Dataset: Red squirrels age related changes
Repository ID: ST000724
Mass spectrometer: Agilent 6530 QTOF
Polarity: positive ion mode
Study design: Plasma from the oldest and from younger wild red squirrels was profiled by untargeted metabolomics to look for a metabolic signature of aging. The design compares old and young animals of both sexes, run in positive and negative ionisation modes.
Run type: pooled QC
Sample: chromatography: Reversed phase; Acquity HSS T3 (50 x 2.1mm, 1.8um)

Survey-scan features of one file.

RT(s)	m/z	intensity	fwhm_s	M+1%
82	229.155	1.2e4	27	17
83	182.985	2.9e3	20	-
83	113.034	9.0e3	5	-
83	267.059	4.3e3	6	15
83	245.077	4.2e3	5	-
83	158.003	2.5e3	18	-
84	613.159	3.4e3	5	28
85	276.100	4.0e3	7	17
85	308.082	2.7e3	3	26
86	127.037	7.3e3	10	-
86	160.129	2.3e3	4	-
88	247.050	2.6e3	11	-
88	241.153	2.3e3	22	-
89	144.101	6.2e3	12	-
89	147.076	5.7e3	10	-
90	408.149	2.7e3	17	-
90	69.070	6.8e3	11	-
91	233.063	2.7e3	9	-
92	432.235	2.6e3	8	-
93	307.045	1.2e4	9	16
96	175.044	3.3e3	3	-
96	340.197	6.1e3	6	19
96	164.075	2.4e3	18	-
98	432.156	2.6e3	11	-
98	278.125	3.6e3	5	-
100	189.076	2.9e3	17	-
102	194.117	3.2e3	52	-
102	210.080	2.8e3	8	-
102	183.064	2.4e3	4	-
103	232.068	3.0e3	3	-
104	222.083	4.0e3	5	-
104	105.529	3.4e3	5	-
104	130.076	3.2e3	6	-
104	130.073	3.5e3	8	-
105	296.197	6.7e3	6	20
106	147.076	2.5e3	17	-
107	186.112	1.0e4	9	14
108	177.102	1.2e4	9	-
108	189.008	2.5e3	8	-
109	231.084	1.2e4	7	11
109	499.166	3.2e3	7	-
109	293.243	4.9e3	11	-
110	221.092	6.9e3	9	-
110	136.042	5.0e3	12	-
110	203.076	3.9e3	8	-
110	154.056	1.0e4	8	-
110	175.048	8.8e3	13	-
110	115.039	3.2e3	10	-
111	443.129	4.4e3	6	25
112	294.155	9.8e3	10	-
112	552.181	2.7e3	4	-
113	152.057	1.1e4	6	-
113	561.157	3.1e3	7	17
113	353.041	2.4e3	6	-
113	276.143	2.7e3	12	-
114	211.086	3.6e3	6	-
120	61.040	3.1e3	33	-
120	202.051	2.5e3	10	-
121	262.165	9.9e3	7	15
121	203.054	3.5e3	16	-
123	212.091	3.9e3	6	-
124	174.112	3.9e3	10	-
125	158.003	4.3e3	47	-
128	189.106	2.4e3	9	-
128	139.038	3.5e3	10	-
128	147.073	2.3e3	15	-
129	252.123	2.8e3	7	-
131	271.093	3.0e3	7	-
133	166.049	3.3e3	19	-
134	94.066	3.3e3	9	-
134	374.139	3.0e3	9	26
134	136.074	3.7e3	8	-
135	158.154	8.8e3	9	13
135	289.091	2.5e3	13	-
137	141.052	3.2e3	9	-
137	203.054	2.9e3	15	-
137	101.060	6.2e3	8	11
137	110.009	2.6e3	46	-
138	322.123	9.4e3	6	21
139	182.985	4.5e3	48	-
139	153.064	5.3e3	6	-
139	151.096	4.1e3	11	-
139	367.151	3.1e3	10	-
140	169.060	2.5e3	9	-
141	142.965	3.0e3	47	-
145	172.977	7.5e3	47	-
145	279.101	4.4e3	5	-
145	126.974	3.1e3	48	-
146	247.129	3.3e3	6	-
146	127.071	2.6e3	5	-
147	84.960	5.5e3	45	-
147	144.101	4.7e3	6	-
150	132.068	5.1e3	8	-
150	157.969	3.1e3	8	-
153	247.093	5.0e3	5	-
153	148.046	2.4e3	8	-
154	320.172	6.7e3	5	17
154	100.081	3.5e3	8	-
154	148.044	2.5e3	6	-
154	107.017	2.3e3	8	-
154	331.132	6.6e3	4	25
154	103.023	6.0e3	7	14
154	121.148	2.3e3	6	-
155	298.080	4.3e3	5	21
156	239.048	5.1e3	7	-
156	141.018	2.7e3	7	-
162	158.153	6.2e3	5	-
162	221.091	2.5e3	10	-
163	61.040	2.3e3	38	-
163	151.060	3.2e3	5	-
164	202.143	6.4e3	7	-
164	118.086	5.4e3	58	-
165	203.074	2.6e3	5	-
166	132.101	5.0e3	47	-
170	127.048	2.8e3	5	-
170	137.048	2.5e3	13	-
170	265.080	2.4e3	7	-
173	157.084	2.8e3	7	-
173	225.044	4.7e3	5	-
173	311.124	4.1e3	4	20
173	135.013	2.8e3	6	-
173	207.033	2.8e3	5	-
174	182.985	5.3e3	163	-
174	242.070	2.9e3	5	-
175	199.106	2.4e3	12	-
176	158.003	4.6e3	26	-
176	276.180	3.5e3	9	19
177	203.071	2.3e3	8	-
178	141.053	3.6e3	13	-
179	207.088	1.1e4	11	-
180	127.075	3.4e3	9	-
180	97.969	3.3e3	60	-
181	185.078	8.7e3	7	-
182	140.071	3.6e3	6	-
182	158.081	1.4e4	9	-
184	307.667	5.6e3	4	33
185	146.118	8.8e3	7	11
186	100.112	2.9e3	6	-
189	382.180	7.3e3	5	20
191	171.063	3.5e3	6	-
191	116.029	2.4e3	32	-
191	158.018	5.2e3	4	-
192	485.091	3.2e3	7	23
192	178.093	3.4e3	4	-
193	200.072	5.6e3	6	15
194	320.207	2.3e3	8	-
195	142.965	3.1e3	60	-
196	146.117	4.2e3	7	-
197	194.117	2.3e3	41	-
199	144.102	1.1e4	7	-
202	150.052	3.2e3	6	-
203	461.209	8.8e3	4	23
203	129.536	4.9e3	7	-
204	216.067	5.8e3	6	12
205	150.056	2.5e3	3	-
207	446.129	2.5e3	8	22
211	134.041	2.3e3	24	-
211	59.050	2.3e3	5	-
213	100.113	5.1e3	5	-
213	146.117	1.2e4	5	12
213	302.196	4.7e3	6	-
213	194.118	2.3e3	6	-
215	485.090	4.1e3	5	18
215	61.008	2.8e3	6	-
216	311.161	6.6e3	5	23
216	203.026	3.5e3	5	-
217	129.055	7.9e3	8	-
217	237.124	4.4e3	6	17
217	255.134	3.9e3	7	-
217	101.060	3.7e3	7	-
218	667.198	4.7e3	5	42
218	446.131	4.2e3	5	38
218	170.056	2.5e3	3	-
218	277.116	2.4e3	5	-
218	111.044	5.2e3	8	-
218	270.098	2.7e3	6	-
220	195.123	5.1e3	8	-
220	399.213	3.9e3	4	-
221	147.062	5.8e3	7	13
221	170.058	2.6e3	5	-
221	146.061	1.4e4	7	-
221	132.083	9.2e3	6	-
221	196.097	6.5e3	7	-
221	413.179	6.4e3	6	-
221	130.065	6.4e3	8	-
221	431.169	5.0e3	8	29
221	143.071	4.4e3	8	-
221	197.127	4.1e3	5	-
221	131.066	2.4e3	7	-
221	142.064	2.3e3	5	-
222	144.080	6.0e3	7	-
222	243.054	4.4e3	9	21
222	133.081	3.1e3	7	-
223	289.052	2.2e3	7	-
224	312.132	4.0e3	7	23
225	312.129	4.1e3	6	22
225	384.116	3.8e3	4	-
226	199.060	3.2e3	5	-
229	304.176	4.5e3	8	26
229	367.150	3.2e3	7	24
230	215.096	8.1e3	5	-
231	89.531	4.0e3	5	-
233	59.050	3.4e3	6	-
235	205.047	4.6e3	7	-
235	188.127	5.9e3	5	-
235	196.097	4.6e3	6	-
235	123.044	3.0e3	7	-
236	118.086	4.5e3	99	-
237	133.077	6.3e3	5	15
237	136.061	2.5e3	5	-
237	155.067	2.3e3	7	-
238	115.076	2.9e3	6	-
242	158.082	9.9e3	6	15
242	83.050	5.2e3	6	9
242	180.064	8.2e3	6	21
245	251.052	3.8e3	5	13
245	153.054	2.3e3	6	-
246	306.051	7.0e3	5	30
246	371.029	3.5e3	12	20
246	183.529	8.5e3	11	21
246	159.027	5.6e3	10	10
246	343.061	5.0e3	10	18
246	194.067	4.3e3	8	-
246	611.092	3.5e3	6	28
246	325.031	3.4e3	9	-
246	627.063	3.4e3	5	26
246	340.996	3.4e3	11	-
246	382.022	3.1e3	11	23
246	194.116	2.6e3	59	-
246	339.989	2.3e3	11	-
246	597.103	2.3e3	5	-
251	214.051	5.1e3	8	-
251	60.081	5.2e3	6	-
251	192.069	4.5e3	8	-
251	181.082	2.5e3	8	-
252	188.075	6.4e3	5	-
253	165.112	5.5e3	6	-
256	236.128	7.4e3	5	17
258	126.976	3.5e3	69	-
258	139.073	4.8e3	5	16
259	243.183	3.6e3	7	42
260	246.074	3.1e3	7	19
260	224.099	4.4e3	4	-
261	288.108	2.9e3	9	-
261	293.064	1.0e4	8	-
263	182.079	3.5e3	10	-
263	220.120	3.3e3	5	16
263	160.096	3.7e3	7	-
264	418.199	5.6e3	5	23
264	196.097	5.1e3	5	-
264	189.019	4.9e3	5	-
264	244.065	3.1e3	6	-
264	189.073	2.5e3	8	-
265	211.059	9.3e3	7	11
268	135.102	5.6e3	5	-
270	195.064	3.3e3	6	-
271	210.045	3.9e3	9	-
272	185.113	2.4e3	6	-
274	245.046	4.9e3	5	12
274	298.097	1.1e4	5	17
274	223.065	2.4e3	5	-
281	248.118	4.2e3	10	-
281	151.073	3.0e3	6	-
281	142.965	3.2e3	45	-
285	158.003	4.8e3	102	-
286	155.069	5.4e3	8	-
289	245.092	5.6e3	6	18
290	153.054	2.7e3	6	-
293	210.045	3.0e3	11	-
294	226.017	2.6e3	9	-
295	383.088	3.3e3	5	-
295	196.040	3.1e3	6	-
295	113.986	2.5e3	6	-
295	155.013	9.4e3	7	-
295	162.055	7.3e3	6	-
295	224.029	4.6e3	7	-
295	259.039	3.2e3	5	-
295	413.043	2.5e3	5	31
295	598.112	2.5e3	5	45
296	576.130	7.8e3	5	37
296	403.088	6.2e3	5	21
296	397.071	6.0e3	5	23
296	293.045	3.3e3	6	-
296	218.017	4.4e3	7	-
296	199.042	4.0e3	4	-
296	275.011	2.7e3	7	-
296	130.020	2.3e3	5	-
297	239.148	7.0e3	6	13
297	261.042	4.6e3	6	-
298	130.159	3.7e3	5	15
299	213.075	2.6e3	6	-
300	183.098	3.9e3	8	18
301	138.055	7.2e3	4	-
302	402.205	3.1e3	5	22
305	190.050	3.1e3	9	-
307	126.977	3.7e3	32	-
308	275.139	8.1e3	5	18
309	172.977	8.4e3	163	-
309	84.960	1.0e4	157	-
309	167.013	2.8e3	23	-
309	134.039	2.5e3	10	-
311	167.067	2.4e3	4	-
311	136.073	2.3e3	5	-
315	259.085	3.5e3	4	-
316	110.009	3.2e3	101	-
316	192.106	2.6e3	5	-
317	141.088	4.5e3	5	17
327	93.055	6.7e3	6	8
328	120.054	1.0e4	6	-
328	274.084	2.4e3	5	-
329	206.058	7.0e3	6	-
329	138.062	1.2e4	6	-
330	923.013	2.8e3	432	-
332	126.985	3.3e3	11	-
332	182.993	4.4e3	13	15
333	211.101	2.5e3	12	-
340	155.071	7.7e3	5	8
340	115.078	5.1e3	5	-
340	61.010	3.8e3	5	-
340	217.042	2.6e3	4	-
340	608.245	2.3e3	6	40
340	69.073	3.2e3	5	-
340	455.154	3.0e3	4	18
346	323.075	5.1e3	6	17
346	116.519	4.0e3	5	-
346	137.033	3.0e3	5	-
351	252.088	6.1e3	6	-
351	360.203	2.4e3	5	-
351	274.071	3.2e3	6	-
353	143.070	4.3e3	5	17
353	125.060	3.8e3	5	-
366	172.097	2.4e3	6	-
368	300.203	2.7e3	4	-
368	283.176	6.1e3	4	-
369	158.004	4.4e3	352	-
371	279.094	2.6e3	4	-
383	126.978	3.8e3	41	-
383	260.186	4.8e3	5	19
386	137.061	2.6e3	5	-
387	203.139	4.3e3	4	-
387	233.093	9.3e3	5	15
387	255.076	3.7e3	5	-
389	213.076	2.4e3	4	-
390	114.128	1.2e4	5	10
391	385.127	3.8e3	5	-
392	171.099	6.6e3	7	12
393	209.080	4.2e3	5	-
395	167.067	2.9e3	7	-
396	388.218	2.7e3	4	40
396	158.041	2.3e3	7	-
397	273.085	4.4e3	5	22
397	233.092	5.7e3	6	20
399	118.087	4.2e3	355	-
400	107.049	9.9e3	5	7
400	189.052	8.5e3	5	14
400	149.059	4.5e3	6	-
401	131.050	2.6e3	5	-
404	283.133	2.3e3	5	20
405	329.139	4.6e3	5	-
405	171.099	3.1e3	5	-
405	369.132	5.0e3	6	26
405	364.176	3.3e3	5	28
407	139.112	7.5e3	4	15
408	139.111	8.5e3	6	13
410	446.229	6.1e3	4	28
411	300.200	2.6e3	7	-
414	216.064	2.9e3	5	-
414	183.063	8.2e3	5	-
415	225.078	2.7e3	3	-
418	255.128	3.2e3	5	-
419	174.113	4.2e3	5	-
419	128.107	2.9e3	6	-
420	196.094	4.7e3	5	-
421	149.003	2.4e3	29	-
421	194.083	1.1e4	4	-
423	238.100	1.0e4	5	-
423	240.097	2.9e3	5	25
426	116.029	3.4e3	502	-
427	215.135	3.7e3	6	-
430	327.202	6.2e3	5	16
430	344.228	5.0e3	5	21
430	195.064	2.5e3	7	-
431	297.139	3.7e3	4	24
440	156.102	6.0e3	5	17
440	132.102	5.0e3	6	14
440	86.097	2.4e3	6	-
441	128.107	7.7e3	5	-
446	215.126	5.5e3	5	-
448	242.176	5.4e3	5	17
450	181.084	3.1e3	6	-
453	311.131	3.4e3	5	25
454	283.134	9.9e3	5	21
454	329.140	6.6e3	5	23
454	228.063	4.7e3	6	-
454	206.081	8.0e3	5	18
460	241.106	4.5e3	5	-
460	201.110	2.5e3	6	-
461	241.104	5.3e3	5	-
461	183.102	4.2e3	4	-
461	167.072	3.3e3	3	-
